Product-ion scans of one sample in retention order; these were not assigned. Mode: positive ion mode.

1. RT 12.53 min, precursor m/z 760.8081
130.0179 11
159.0004 20
160.0009 16
171.1403 13
216.9620 30
218.9619 13
227.0004 100
229.0013 11
242.9807 14
285.9828 12
295.0056 12
297.1674 14
337.0061 18
352.9778 32
355.9652 12
363.0022 13
404.0361 12
421.0144 16
422.9643 21
431.0001 16
473.0039 22
473.9894 11
476.0587 13
499.0181 15
557.9603 12
558.9622 12
583.9742 11
635.0588 11

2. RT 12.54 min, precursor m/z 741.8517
159.0033 34
161.0070 16
200.9999 33
227.0013 100
229.0089 18
266.0166 41
266.0475 21
268.9627 17
294.9980 22
295.0302 18
303.0359 17
336.9974 54
353.1863 15
374.0285 15
381.2577 16
402.0242 33
403.0326 23
405.0067 27
420.9613 21
431.0013 19
447.9960 16
454.2655 15
470.0309 23
474.0111 15
488.9870 17
600.0475 15
717.0651 16
720.0262 18

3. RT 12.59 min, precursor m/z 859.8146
140.9821 12
158.9906 15
226.9904 100
229.0001 15
271.0244 16
362.9913 26
380.9542 12
420.9521 12
430.9892 27
431.9907 16
470.0159 17
487.4412 14
498.9879 23
503.4965 16
538.0314 15
566.9878 22
567.0391 13
583.9749 12
584.0069 23
586.0403 16
593.3969 13
608.9724 22
634.9870 25
654.0074 13
720.9794 12
721.1042 13
744.9653 13
839.0281 12

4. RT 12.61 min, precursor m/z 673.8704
129.9996 13
133.0049 13
158.9837 27
189.1835 12
198.0024 14
200.9817 63
204.0079 13
226.9839 87
242.9587 23
243.0571 14
265.7530 12
266.0016 100
301.2588 13
316.1622 14
333.9989 13
336.9765 13
337.1567 15
362.9800 23
367.1724 13
377.3292 12
401.9889 15
407.2041 15
430.9726 16
437.9588 12
441.9373 14
447.9703 14
505.2530 13
514.9582 14

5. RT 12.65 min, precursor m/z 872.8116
158.9724 27
223.8715 12
226.9629 100
227.0182 13
242.9414 25
294.9472 27
362.9471 62
363.9646 14
430.9322 75
432.9427 12
469.9402 12
498.9247 22
514.8967 17
566.9233 35
566.9610 12
583.9091 12
597.0295 13
702.9055 13
702.9546 13
703.9100 25
704.8766 17
741.8944 12
770.8845 37
773.8962 12
838.8422 17
843.7611 14
869.8184 13
870.8421 14

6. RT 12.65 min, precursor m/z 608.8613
106.9684 13
158.9805 14
176.9875 10
200.9634 38
226.9604 64
227.9601 12
242.9375 16
244.9308 25
249.1695 11
265.9750 39
267.0015 13
267.9813 16
268.9444 10
268.9759 10
271.9971 13
310.9312 24
336.1686 15
336.9437 100
338.9366 12
362.9473 11
404.9370 24
405.9262 12
430.9337 22
447.9312 37
469.9359 16
472.9293 20
530.8885 11
577.4346 16

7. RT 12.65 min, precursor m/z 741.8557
129.9914 14
150.1338 12
158.9696 14
159.0538 16
197.9848 14
200.9576 53
226.9631 51
227.0032 12
227.9698 23
242.9321 13
265.9750 19
294.9517 24
310.9242 16
333.9676 19
336.9449 100
362.9435 31
400.9225 14
401.9572 13
404.9339 22
405.9462 12
430.9313 23
430.9944 12
437.1978 13
563.4691 14
566.9210 14
603.5343 13
660.8521 12
685.6386 14

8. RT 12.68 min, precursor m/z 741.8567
129.9946 21
158.9754 56
178.1764 20
200.9707 41
225.1316 16
226.9692 100
230.9532 17
265.9839 62
327.0073 21
331.0253 19
336.9548 46
336.9943 19
362.9531 31
363.9466 17
378.9207 19
379.9481 16
382.3144 19
401.9691 30
404.9525 44
430.9469 18
434.9268 16
447.0008 16
472.9318 19
476.3852 16
500.5101 18
579.9487 16
641.8876 18
739.7474 17

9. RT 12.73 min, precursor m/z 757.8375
226.9862 100
227.9870 18
242.9631 18
244.9558 15
266.0035 24
336.9732 33
339.0225 14
362.9792 45
378.9427 18
402.0042 16
406.9829 14
420.9502 20
430.9799 30
465.2924 17
474.9981 15
487.0064 15
489.9546 15
494.7101 16
540.9749 14
556.9376 19
619.6144 18
624.9251 18
638.9443 14
676.9559 15
702.9860 16
741.9919 20
754.5850 15
755.5538 20

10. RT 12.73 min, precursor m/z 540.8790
130.0056 12
132.0117 16
150.1491 17
158.9874 29
197.9992 11
200.9808 100
201.9872 14
226.9839 43
227.9900 10
260.9621 10
265.9858 13
266.0117 16
269.0067 11
271.0077 11
279.1950 18
291.1023 12
312.9280 13
321.1997 13
337.9716 14
369.2380 13
405.2701 15
420.1330 12
472.9702 13
484.3527 14
537.6705 15
538.3383 11
538.6718 14
539.2716 16

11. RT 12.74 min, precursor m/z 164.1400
108.0976 13
118.0838 13
118.1465 11
120.1024 22
121.1137 14
122.1102 5
123.1219 13
132.1031 13
134.1207 79
134.8256 8
135.1279 100
136.1338 15
140.0075 8
148.1397 28
149.1488 55

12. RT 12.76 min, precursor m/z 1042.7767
158.9941 14
226.9961 46
271.0285 12
294.9846 10
363.0002 47
364.0022 13
393.3785 11
430.8537 14
431.0010 27
431.9966 9
433.0121 11
438.2682 13
492.0471 10
499.0048 33
501.0061 12
566.9982 36
609.1111 9
635.0063 100
635.1236 10
636.0123 9
637.0283 10
703.0051 49
703.0779 10
703.9998 11
771.0084 38
774.9783 10
839.0179 20
966.9435 10

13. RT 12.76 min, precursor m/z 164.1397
120.1058 9
121.1129 12
134.1223 65
135.1311 100
135.8421 6
136.1322 12
137.1396 12
138.1508 10
146.1208 13
148.1415 29
149.1483 4
149.1665 9
150.1567 11

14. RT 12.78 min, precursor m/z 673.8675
158.9945 32
198.0166 18
200.9896 42
221.1593 16
226.9972 98
228.9975 22
242.9629 15
266.0152 100
266.0408 30
267.0066 16
268.9942 15
290.1974 14
294.9957 22
299.0629 14
310.9858 15
336.9984 45
362.9957 29
394.3780 17
402.0168 19
404.9933 22
405.9988 14
422.3195 15
430.9846 18
444.0080 14
447.9955 18
526.9505 15
570.9789 14
671.6603 15

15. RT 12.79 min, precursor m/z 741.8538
158.9954 32
198.0149 14
200.9889 32
226.9944 100
228.9974 12
230.9775 14
242.9753 29
266.0145 61
267.0240 13
268.0254 15
331.0392 14
336.9924 42
338.0032 13
363.0011 24
400.3729 16
402.0153 48
404.9951 25
430.9993 25
434.0074 15
470.0198 14
471.0222 18
477.0674 13
515.9828 13
566.8294 13
567.0332 14
573.9694 15
645.2255 14
709.9500 15

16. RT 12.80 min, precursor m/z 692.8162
158.9982 19
160.0007 15
202.0008 13
216.9656 45
218.9653 14
226.9952 100
271.0284 17
283.0168 14
284.9666 13
286.0384 14
294.9934 15
336.9955 16
341.2899 15
347.3061 15
350.1011 20
352.9825 25
354.9631 16
362.9964 29
404.9880 25
405.9961 16
423.1951 13
430.9954 14
435.0115 14
445.4601 15
543.1235 16
570.9835 14
579.3801 13
623.0820 17

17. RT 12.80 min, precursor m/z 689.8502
226.9956 100
228.0084 31
266.0192 27
267.2472 17
283.1708 15
334.0154 15
337.0817 20
352.9653 25
362.9988 39
404.9861 16
415.0253 14
420.9742 15
430.9997 14
431.9904 18
432.0162 15
470.0150 15
471.0221 16
488.9704 15
489.4895 14
500.0128 14
538.0191 17
554.1585 16
556.9610 14
567.0026 34
612.2735 14
676.9960 15
682.9419 17
687.6991 16

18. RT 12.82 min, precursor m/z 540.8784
130.0112 29
135.0312 23
158.9988 28
161.0067 12
173.1089 13
198.0092 15
200.9909 100
201.2489 9
202.0007 14
226.9978 38
227.9293 6
237.1590 13
242.9752 14
247.0847 8
266.0218 8
271.0381 14
307.2585 17
311.0100 6
327.2475 9
331.2382 9
381.3016 11
391.2847 12
469.4594 9
497.4434 12

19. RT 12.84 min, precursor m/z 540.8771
106.9743 9
130.0107 13
133.0149 13
135.0265 20
145.9931 12
159.0001 11
159.9829 6
160.0005 11
198.0147 7
200.9915 100
226.9968 16
242.9675 6
243.9844 8
266.0190 8
271.0839 9
271.1986 10
288.1797 10
329.2054 8
336.1976 6
339.1382 11
339.2225 10
363.0065 11
370.8912 6
407.0913 6
454.3253 9
497.3766 9
537.6724 11
538.6796 10

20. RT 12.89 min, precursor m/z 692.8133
103.0346 14
135.0270 14
158.9873 15
200.9843 14
213.0590 15
216.9573 47
217.9737 15
226.9936 100
227.0375 14
228.0014 15
228.9941 15
271.0310 13
276.9911 15
283.0026 16
295.0030 15
329.2153 13
336.9798 24
354.9554 28
362.9916 29
366.9712 13
405.9862 13
420.9602 16
430.9997 30
439.1747 14
452.3358 21
540.9876 14
544.9633 14
613.9847 13

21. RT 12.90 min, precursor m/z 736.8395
158.9908 17
159.9892 9
222.1964 6
226.9886 100
227.9868 12
294.9865 20
310.9626 6
336.9731 6
347.2885 7
362.7572 8
362.9850 35
364.9887 6
397.6732 8
430.9811 55
431.9665 8
432.0641 7
434.9691 6
465.2940 13
470.0059 6
498.9745 6
566.9858 7
570.9506 6
582.0235 9
634.9821 12
669.3087 8
689.9648 6
702.9589 17
703.9950 6

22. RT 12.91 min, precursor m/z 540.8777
130.0075 40
133.0097 15
135.0235 27
135.0397 17
158.9869 31
198.0098 13
200.9825 100
201.0179 15
217.1608 18
226.9852 27
230.0768 13
242.9562 15
247.2032 17
266.0132 10
267.1747 20
271.0175 15
277.2226 13
282.2626 11
298.9624 27
311.9742 11
335.2326 16
362.9944 10
386.2304 14
403.1255 11
422.9734 14
469.4020 10
538.6793 12
539.2725 10

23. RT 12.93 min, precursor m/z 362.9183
90.9775 38
91.9839 10
158.9671 100
159.9754 8
160.9713 9
199.9963 11
205.1374 12
226.9505 28
230.0521 11
232.0652 14
240.0612 15
241.0600 11
242.0622 9
259.1263 9
303.1202 7
342.0731 10
361.1898 9

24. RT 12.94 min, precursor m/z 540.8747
129.9919 19
135.0148 11
153.1500 18
158.9684 23
163.1502 18
197.9750 12
198.9900 12
200.9592 100
205.1317 18
226.9557 36
265.9597 13
267.0642 11
268.0669 14
283.2858 13
310.9141 14
310.9843 10
321.1743 14
325.1349 11
336.9453 25
362.9287 11
381.3133 10
397.2471 10
437.2551 14
499.2766 10
509.3235 10
538.6091 12
539.1635 10
539.3715 13

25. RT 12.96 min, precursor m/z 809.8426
132.9644 14
150.0973 40
151.0981 14
158.9275 18
200.9116 10
226.9021 100
265.9035 67
268.8857 11
284.9246 10
289.0905 11
336.8531 26
353.8381 12
362.8552 26
365.8494 12
378.8239 10
404.0096 12
404.8267 26
407.1436 11
430.8231 26
441.2365 10
446.7976 13
446.8682 14
469.8278 16
566.7505 18
566.7985 11
579.7624 13
650.6964 12
719.6993 13

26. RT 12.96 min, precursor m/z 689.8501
90.9549 23
158.9318 49
200.9082 23
226.9016 100
281.8761 20
294.8702 24
336.8468 19
336.8761 24
337.0295 27
352.8204 29
353.8381 25
362.8518 35
404.8279 24
469.8396 33
472.8007 28
474.8292 22
476.1006 22
477.9782 22
484.8506 22
488.7721 36
498.7995 27
540.7692 25
541.7858 21
566.7683 19
589.9456 21
608.7476 53
619.4164 21
677.7021 28

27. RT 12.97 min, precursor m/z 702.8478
90.9519 1
154.1529 1
158.9205 11
159.9217 1
164.8525 1
226.8472 1
226.8903 100
227.8931 4
228.8962 3
265.8972 1
294.8581 11
295.8651 2
296.8601 2
362.8286 32
363.8296 2
364.8319 1
366.8120 2
374.8167 1
378.7915 1
430.7964 16
431.7966 3
432.7868 2
498.7677 5
566.7289 3
569.1000 1

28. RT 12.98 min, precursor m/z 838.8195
92.9574 3
158.9202 8
173.0277 3
226.8897 60
227.8940 7
233.0208 3
242.8674 3
294.8575 17
296.9096 3
362.8297 62
362.8833 5
363.8309 8
430.7970 100
431.8002 12
498.5731 3
498.7652 27
499.7582 4
566.7262 19
567.7337 3
624.6928 3
634.6985 10
635.7050 5
636.7065 3
702.6771 7
702.7263 5
724.9223 3
770.6355 6
771.6317 6

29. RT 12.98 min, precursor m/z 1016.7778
173.0303 18
226.8888 100
242.8594 18
270.9109 15
294.8573 14
352.1774 15
362.8265 25
382.2112 17
390.1612 14
410.1744 14
430.8029 24
499.7958 13
510.9749 16
537.7895 17
605.7647 16
677.7168 13
702.6688 26
710.9476 18
744.6667 28
746.6937 13
795.3311 15
839.1356 15
877.6158 15
880.5877 15
881.1110 16
882.6534 15
901.4819 15
906.5975 16

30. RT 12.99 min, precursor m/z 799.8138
158.9181 29
200.9005 18
226.8622 26
226.8900 100
226.9311 14
242.8580 14
270.8946 16
294.8662 14
310.8255 17
362.8239 27
378.7820 15
394.7656 15
394.7933 14
420.7606 17
430.7946 47
437.0923 14
441.1914 14
458.7164 15
498.0490 15
498.7699 30
504.0712 14
526.8535 21
528.8513 14
537.7710 20
634.6932 14
660.7242 18
664.7918 14
774.5918 17

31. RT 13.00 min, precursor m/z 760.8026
158.9383 14
174.9142 16
200.9255 25
216.8925 16
226.9218 100
227.9094 13
227.9314 15
242.8807 19
280.9663 13
341.1194 15
352.8505 16
354.8508 13
362.8755 43
378.8491 15
393.2375 15
404.8559 17
409.1047 16
420.8239 54
472.8241 18
478.4154 15
488.7915 15
502.8069 14
540.7811 14
540.8239 19
566.8605 14
570.7856 19
608.8041 17
624.7403 15

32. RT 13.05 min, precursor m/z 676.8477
158.9837 20
200.9796 49
226.9787 78
227.0089 17
227.9815 17
242.9576 70
243.9758 21
265.9917 32
268.9871 17
295.1810 16
303.2785 17
317.2802 16
317.9648 19
318.2097 17
336.9708 84
337.9764 17
338.9724 16
401.9791 27
402.9597 17
404.9611 100
407.2059 16
430.9735 30
472.9644 72
515.9760 24
540.9557 57
583.9481 25
608.9770 20
675.3235 19

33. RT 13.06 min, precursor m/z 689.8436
158.9839 48
200.9715 32
226.9808 100
228.9713 25
230.9610 21
265.9962 37
284.9409 22
295.9749 22
333.0200 20
336.9709 35
352.9421 31
362.9743 72
404.9719 47
413.3336 21
420.9338 42
430.9608 49
464.9763 20
469.9951 51
484.0300 28
498.9631 56
537.9836 25
541.9536 20
543.0226 18
554.4265 19
566.9562 29
608.9364 29
673.9694 20
678.9528 20

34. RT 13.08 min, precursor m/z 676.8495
158.9906 20
174.9668 14
200.9856 30
226.9911 35
230.0009 12
242.9636 24
243.9839 12
266.0098 16
267.0053 12
269.0157 14
271.0272 11
289.2269 10
336.9849 100
337.0391 12
337.9789 13
340.0274 12
349.2425 10
362.9895 33
378.9616 21
404.9842 58
430.9931 42
472.9859 22
493.0974 14
498.9944 15
537.9806 10
538.9690 10
540.9793 20
541.0109 14

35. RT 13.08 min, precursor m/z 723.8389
108.9651 11
158.9908 48
226.9936 100
228.9963 13
271.0239 13
357.2402 15
362.9873 46
365.9946 11
377.1861 12
404.9828 11
430.9881 67
432.9897 11
448.9535 12
449.9958 14
473.9808 13
498.9796 12
538.0068 13
540.9633 24
566.9781 19
567.0264 11
568.9666 13
606.0038 13
608.9854 12
634.9969 17
676.9915 26
678.9905 12
703.0154 17
721.6210 14

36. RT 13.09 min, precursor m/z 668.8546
90.9870 2
158.9838 12
224.1375 2
226.9819 100
227.9841 7
242.9617 3
294.9808 8
295.9835 3
328.1727 2
330.2926 2
336.9745 2
362.9717 41
394.9279 2
420.9508 2
430.9700 41
431.9725 3
432.1138 2
432.9647 3
498.9691 26
499.0666 2
499.4936 2
499.9616 5
524.9286 2
566.9643 28
567.9615 4
634.9586 7
635.9206 2
635.9728 4

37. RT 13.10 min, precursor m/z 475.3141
158.9816 47
175.9737 51
200.9785 100
201.2183 19
226.9832 51
228.0881 17
321.9076 32
337.2486 27
353.0888 30
388.9898 30
400.3215 37
420.0479 36
420.7783 38
441.3475 47
471.0286 19
472.4898 46

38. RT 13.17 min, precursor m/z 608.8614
135.0042 5
158.9654 9
173.0868 4
174.9389 5
200.9537 100
201.9601 6
226.9542 66
227.9556 4
242.9268 4
243.9412 6
249.1730 5
268.9364 6
270.9904 4
294.9320 4
311.9280 4
331.2049 5
336.9255 12
353.2596 5
362.9376 5
383.1753 5
430.9107 8
430.9449 5
442.8639 4
465.1294 6
471.2616 5
473.1775 5
487.3213 5
514.8961 4

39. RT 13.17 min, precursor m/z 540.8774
129.9890 13
132.9624 7
160.9689 7
174.9379 5
174.9561 7
175.9615 6
200.9546 100
201.9588 12
202.9567 6
226.8331 8
226.9522 28
242.9334 16
243.9333 6
260.8906 7
267.0895 7
268.1313 5
306.8939 6
310.9200 8
311.9315 5
336.9288 10
351.1307 5
382.2214 5
394.2916 6
430.9128 6
465.2238 6
471.2357 9
520.2207 5
526.2618 7

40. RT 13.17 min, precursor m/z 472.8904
90.9775 12
106.9502 9
158.9625 21
171.1000 8
172.9821 9
174.9438 13
191.1047 8
200.9534 100
226.9547 14
242.9202 8
242.9471 8
243.9604 12
244.9282 11
295.0345 5
329.1797 8
371.8034 5

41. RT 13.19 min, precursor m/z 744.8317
158.9617 42
174.9340 15
200.9498 36
205.0025 11
226.9501 51
238.9033 8
242.9259 18
264.9230 9
294.9355 10
306.9024 9
335.9024 7
336.9226 100
337.9425 7
362.9257 16
378.9012 10
404.9119 41
430.9122 26
431.9014 8
444.8583 7
446.8814 12
448.9000 7
472.8964 14
498.8987 13
510.8802 7
566.8793 7
634.8456 7
634.8737 8
702.8641 11

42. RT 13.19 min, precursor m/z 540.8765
106.9483 6
129.9867 5
158.9626 29
200.9514 100
222.0112 6
226.9522 59
227.9543 6
240.9162 6
242.9223 13
261.9061 5
268.9366 11
294.9234 6
306.8885 8
310.9148 5
329.1523 5
336.9203 5
340.8998 7
360.0978 5
362.9131 11
378.8875 5
378.9146 6
404.9026 6
446.9026 6
475.3263 5
478.3088 5
538.2914 6
539.2477 5
539.3124 7

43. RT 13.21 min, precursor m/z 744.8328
158.9709 76
200.9651 32
226.9646 89
242.9419 51
294.9530 16
336.9442 27
346.0172 15
362.9473 45
364.9428 16
404.9373 41
405.9294 15
406.9714 15
430.9347 60
446.9054 16
446.9414 14
459.2394 15
472.9272 100
474.9726 15
498.9273 22
514.9103 19
540.8640 16
540.9091 66
566.9252 21
608.8850 15
634.9054 30
650.8943 20
676.8898 23
718.8735 16

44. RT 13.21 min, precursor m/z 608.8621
106.9504 5
158.9705 16
174.9463 5
200.9633 100
201.9723 15
226.9652 44
242.9366 17
250.9930 5
264.9514 6
268.9531 5
269.0392 7
292.9274 5
294.9464 6
306.9092 5
313.0842 6
315.2254 5
336.9420 21
337.0063 6
337.9240 5
337.9523 6
353.0758 5
362.9435 15
373.9208 5
379.9292 5
430.9392 9
431.9456 6
446.8867 5
583.7628 7

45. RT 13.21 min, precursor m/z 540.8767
106.9504 7
135.0103 9
158.9726 43
174.9459 19
200.9624 100
202.9720 11
209.0839 9
214.1767 9
226.8454 8
226.9622 41
227.9637 12
239.9859 10
242.9300 14
243.9518 7
260.9078 9
263.1339 10
264.9871 8
268.9707 9
271.9886 7
287.8537 9
296.9607 8
310.9257 10
336.9333 8
336.9698 8
378.8244 7
378.9213 8
475.8067 11
485.3135 9

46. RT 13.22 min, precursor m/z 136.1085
105.0754 11
106.0713 25
107.0842 17
118.0769 11
120.0844 55
121.0944 100
121.1526 5
122.0936 15
134.1047 22

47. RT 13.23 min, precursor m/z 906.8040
158.9894 22
226.9884 69
227.0177 12
242.9665 10
288.9659 12
294.9787 14
295.0147 10
304.9495 9
362.9882 37
424.9713 11
430.9824 100
431.0779 13
432.9891 17
455.1372 10
493.9716 12
498.9815 82
499.9906 19
500.9969 11
502.9055 10
503.3296 10
528.9529 10
560.9776 19
566.9813 24
567.9770 10
572.9385 11
634.9836 17
696.9572 11
842.9349 10

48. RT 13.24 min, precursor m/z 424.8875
90.9876 8
106.9706 7
140.9366 7
158.9921 13
203.9388 8
214.9675 6
220.9146 6
220.9702 100
221.9588 9
221.9820 9
222.9686 9
223.1835 5
224.9651 6
226.9916 6
232.9215 6
232.9640 8
288.9697 13
290.1667 7
293.9354 5
295.2506 3
300.9655 6
301.9781 4
305.0885 4
308.9422 5
309.8839 4
323.2302 11
336.9564 4
351.9793 4

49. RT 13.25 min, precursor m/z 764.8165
158.9893 8
159.0247 8
174.9671 16
201.9880 10
216.9653 8
220.9649 11
226.9901 45
242.9729 8
272.9873 11
288.9701 100
289.9849 10
352.9785 9
354.9430 8
356.9687 26
402.0131 9
410.9133 8
414.9346 11
418.9407 8
424.9659 47
425.9711 9
426.9647 18
430.9706 9
476.9722 9
486.9481 8
492.9618 9
554.9497 9
619.9636 9
626.2037 10

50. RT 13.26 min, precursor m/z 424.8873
123.1305 13
158.9784 21
159.9863 11
161.0505 13
192.9356 11
206.9316 10
209.9516 9
214.9400 10
220.9577 100
222.8117 12
226.9125 9
232.9422 7
232.9635 10
238.9772 10
250.9654 11
271.9190 9
277.1259 10
278.9413 9
279.0710 7
288.9497 32
330.9443 13
340.9247 9
350.9267 10
362.9060 11
367.1192 11
377.1283 11
383.3889 9
423.2471 8

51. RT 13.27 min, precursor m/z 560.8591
158.9834 7
216.9506 5
220.9600 74
221.9391 8
222.9722 7
226.9747 29
232.9553 7
238.9699 8
246.9750 7
278.9380 6
288.9532 100
289.9984 6
300.9461 6
302.9412 5
304.9327 7
324.9181 6
337.2816 5
350.9244 5
351.9304 6
354.9387 8
356.9363 10
357.9523 7
404.8976 8
424.8825 7
440.9077 8
504.9289 5
513.8816 6
528.8555 5

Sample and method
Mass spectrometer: maXis
Method: maXis qTOF LC-MS
Run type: blank
Data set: Papua New Guinea pH gradient ARMS
